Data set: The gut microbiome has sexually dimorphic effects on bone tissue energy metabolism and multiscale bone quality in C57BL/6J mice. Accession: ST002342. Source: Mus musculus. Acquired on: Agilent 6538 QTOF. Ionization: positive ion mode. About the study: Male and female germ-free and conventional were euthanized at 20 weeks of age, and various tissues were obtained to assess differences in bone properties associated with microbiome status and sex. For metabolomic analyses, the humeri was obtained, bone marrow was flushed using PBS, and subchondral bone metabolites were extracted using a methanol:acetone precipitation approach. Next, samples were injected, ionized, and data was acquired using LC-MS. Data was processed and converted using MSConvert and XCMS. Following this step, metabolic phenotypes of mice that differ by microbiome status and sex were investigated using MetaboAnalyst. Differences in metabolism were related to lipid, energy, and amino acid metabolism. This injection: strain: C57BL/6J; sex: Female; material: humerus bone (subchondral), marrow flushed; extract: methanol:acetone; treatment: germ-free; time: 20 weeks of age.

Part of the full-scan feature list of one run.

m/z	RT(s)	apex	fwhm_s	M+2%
197.891	674	1.0e3	15	-
124.198	674	1.0e3	5	-
120.964	676	3.6e3	18	-
305.154	676	1.7e3	48	-
141.957	677	4.0e3	20	-
114.914	677	3.0e3	80	-
128.948	678	1.8e3	26	-
113.939	678	1.8e3	20	-
102.937	678	1.3e3	14	-
200.852	680	1.6e3	41	-
132.099	680	1.5e3	11	-
132.063	680	1.1e3	22	-
111.943	681	2.5e3	61	-
172.861	681	1.2e3	12	-
111.965	681	1.0e3	11	-
112.987	681	9.3e2	8	-
139.104	683	1.8e3	42	-
245.133	683	1.4e3	10	-
124.160	683	1.2e3	23	-
212.140	685	2.0e3	97	-
234.902	685	1.4e3	14	-
197.915	685	1.3e3	14	-
453.157	685	1.3e3	18	-
100.928	687	1.7e3	19	-
437.190	688	3.1e3	41	-
124.202	688	8.5e2	11	-
140.919	689	1.7e3	18	-
221.874	689	1.3e3	7	-
104.104	689	1.2e3	11	-
246.857	691	9.9e2	20	-
120.078	692	1.5e3	19	-
114.955	693	2.2e3	56	-
213.881	693	1.4e3	14	-
453.164	695	1.4e3	16	-
243.882	695	9.7e2	11	-
141.957	696	2.6e3	30	-
262.918	696	1.5e3	90	-
175.118	696	1.2e3	30	-
100.074	696	8.6e2	11	-
124.163	698	9.1e2	11	-
